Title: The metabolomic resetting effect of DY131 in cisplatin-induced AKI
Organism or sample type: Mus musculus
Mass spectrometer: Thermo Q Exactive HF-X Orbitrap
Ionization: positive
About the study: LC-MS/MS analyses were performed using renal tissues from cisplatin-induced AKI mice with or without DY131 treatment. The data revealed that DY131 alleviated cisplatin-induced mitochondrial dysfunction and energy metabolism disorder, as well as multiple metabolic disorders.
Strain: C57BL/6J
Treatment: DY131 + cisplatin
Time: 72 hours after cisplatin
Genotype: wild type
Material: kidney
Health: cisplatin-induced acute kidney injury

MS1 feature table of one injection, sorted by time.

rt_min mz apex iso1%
6.01 211.0 3.5e4 -
6.03 101.1 1.2e5 -
6.03 113.0 3.6e4 -
6.04 344.2 1.1e5 -
6.04 121.1 1.0e5 -
6.04 189.1 4.8e4 -
6.04 282.1 4.3e4 -
6.04 288.2 4.2e4 -
6.04 225.2 3.6e4 -
6.04 774.4 1.2e4 -
6.06 208.2 2.0e5 16
6.06 190.1 7.3e4 22
6.06 241.2 6.3e4 -
6.07 103.1 3.2e5 -
6.07 87.1 2.0e5 -
6.07 316.2 1.9e5 -
6.07 141.1 1.8e5 -
6.07 92.0 1.0e5 -
6.07 256.2 9.5e4 -
6.07 337.1 4.0e4 -
6.07 218.1 4.0e4 -
6.07 351.1 3.5e4 -
6.07 220.1 2.4e4 -
6.07 289.2 2.1e4 -
6.09 128.1 2.2e5 -
6.09 203.1 8.2e4 -
6.09 226.2 7.6e4 -
6.09 237.2 4.5e4 -
6.09 236.1 4.2e4 -
6.09 233.9 1.5e4 -
6.11 453.1 1.7e5 -
6.11 215.1 1.4e5 -
6.11 243.1 1.1e5 -
6.11 171.1 9.9e4 -
6.11 163.1 8.0e4 -
6.11 254.1 7.4e4 -
6.11 259.1 3.4e4 -
6.11 359.1 3.2e4 -
6.12 192.1 3.8e5 -
6.12 91.1 3.7e5 -
6.12 99.1 3.0e5 -
6.12 257.1 2.0e5 -
6.12 173.1 1.5e5 -
6.14 431.1 1.7e5 -
6.14 291.0 1.6e5 -
6.18 322.0 3.7e5 -
6.18 295.0 2.1e5 -
6.20 203.0 2.0e5 -
6.21 356.9 3.9e5 -
6.21 145.0 3.3e5 -
6.21 345.0 2.3e5 -
6.23 340.9 3.1e5 -
6.23 446.8 1.4e5 -
6.26 140.0 1.4e5 -
6.27 203.1 1.8e5 -
6.27 198.1 1.5e5 -
6.27 74.1 7.9e4 -
6.27 283.1 7.2e4 -
6.29 230.1 3.3e5 -
6.30 165.0 1.8e5 -
6.30 225.2 5.5e4 -
6.30 382.2 4.4e4 -
6.32 182.0 5.9e4 -
6.32 139.1 5.1e4 -
6.32 323.1 3.0e4 -
6.32 191.2 1.9e4 -
6.34 169.1 2.5e5 -
6.34 108.1 1.6e5 -
6.34 288.1 1.1e5 -
6.34 160.1 6.8e4 -
6.34 288.3 5.6e4 -
6.34 178.1 3.5e4 -
6.34 344.0 2.6e4 -
6.35 407.2 3.3e5 -
6.35 87.1 2.0e5 -
6.35 127.1 1.1e5 -
6.35 126.1 8.2e4 -
6.35 258.1 6.3e4 -
6.35 237.2 4.5e4 -
6.35 234.1 3.7e4 -
6.35 81.0 2.7e4 -
6.37 83.1 3.4e5 -
6.37 141.1 1.7e5 -
6.37 274.2 4.5e4 -
6.37 423.1 4.2e4 -
6.38 332.2 7.5e4 -
6.38 173.1 5.8e4 -
6.38 433.1 4.0e4 -
6.38 223.1 2.7e4 -
6.40 199.1 2.4e5 -
6.40 208.2 2.3e5 -
6.40 197.1 1.8e5 -
6.40 190.1 1.6e5 -
6.40 143.1 8.3e4 -
6.40 267.1 5.6e4 -
6.40 336.0 4.9e4 -
6.40 386.1 3.5e4 -
6.40 236.1 3.4e4 -
6.40 212.1 3.2e4 -
6.40 181.2 2.4e4 -
6.40 289.1 2.2e4 -
6.40 304.1 2.1e4 -
6.41 176.1 3.7e5 -
6.41 243.1 1.9e5 -
6.41 367.1 1.8e5 -
6.41 156.1 1.8e5 -
6.41 112.1 1.6e5 -
6.41 278.1 1.3e5 -
6.41 213.1 1.2e5 -
6.41 139.0 8.3e4 -
6.41 375.1 6.2e4 -
6.41 430.2 5.4e4 -
6.41 294.0 4.7e4 -
6.41 196.0 2.1e4 -
6.41 291.0 2.0e4 -
6.43 214.1 1.1e5 -
6.43 168.1 9.1e4 -
6.43 89.1 6.5e4 -
6.43 119.1 5.6e4 -
6.43 402.1 2.9e4 -
6.43 183.1 2.3e4 -
6.43 268.1 2.3e4 -
6.43 195.1 1.9e4 -
6.45 246.1 3.6e5 -
6.45 159.1 5.1e4 -
6.45 365.1 4.0e4 -
6.45 72.0 3.9e4 -
6.45 272.1 2.1e4 -
6.45 205.1 1.8e4 -
6.46 276.1 1.4e5 -
6.46 288.2 1.0e5 -
6.48 279.1 1.7e5 -
6.48 220.1 8.3e4 -
6.48 252.1 2.7e4 -
6.48 281.0 2.3e4 -
6.49 226.2 9.2e4 -
6.49 158.1 6.5e4 -
6.49 150.0 6.1e4 -
6.51 166.1 3.9e5 -
6.51 260.1 3.2e5 -
6.51 362.2 1.6e5 18
6.51 422.1 1.5e5 -
6.51 160.1 1.4e5 -
6.51 284.1 1.1e5 -
6.51 188.0 8.1e4 -
6.51 275.1 5.7e4 -
6.51 273.2 4.6e4 -
6.51 138.1 4.0e4 -
6.51 297.1 3.1e4 -
6.51 536.2 1.9e4 -
6.52 157.1 1.0e5 -
6.52 206.1 7.5e4 -
6.52 204.1 4.8e4 -
6.52 173.1 3.7e4 -
6.52 189.1 2.7e4 -
6.54 178.1 3.7e4 -
6.54 142.1 2.9e4 -
6.54 240.1 2.4e4 -
6.56 314.2 2.9e5 -
6.56 302.2 2.1e5 -
6.56 310.1 1.1e5 -
6.56 96.0 9.0e4 -
6.56 332.1 6.6e4 -
6.56 80.0 4.7e4 -
6.56 292.1 4.1e4 -
6.57 360.2 4.0e5 -
6.57 208.2 2.6e5 -
6.57 280.1 1.8e5 -
6.57 216.1 1.4e5 -
6.57 92.1 9.8e4 -
6.57 274.1 9.1e4 -
6.57 95.1 7.3e4 -
6.57 242.2 7.2e4 -
6.57 76.0 4.1e4 -
6.59 318.2 3.6e5 16
6.59 151.0 2.7e5 -
6.59 359.1 1.9e5 -
6.59 146.6 1.8e5 -
6.59 203.1 1.7e5 -
6.59 147.6 1.7e5 -
6.59 152.0 1.5e5 -
6.59 207.0 1.4e5 -
6.59 187.0 1.1e5 -
6.59 315.1 1.1e5 -
6.59 140.1 7.2e4 -
6.59 194.2 6.9e4 -
6.59 337.1 5.5e4 -
6.60 220.1 3.2e5 -
6.60 236.1 2.4e5 -
6.60 214.1 2.2e5 -
6.60 145.1 8.1e4 -
6.60 353.1 7.6e4 -
6.60 288.2 6.9e4 -
6.60 285.1 3.4e4 -
6.62 331.1 8.8e4 -
6.62 113.1 7.6e4 -
6.63 209.2 4.3e4 -
6.65 88.0 1.1e5 -
6.65 270.1 1.1e5 -
6.65 269.1 5.2e4 -
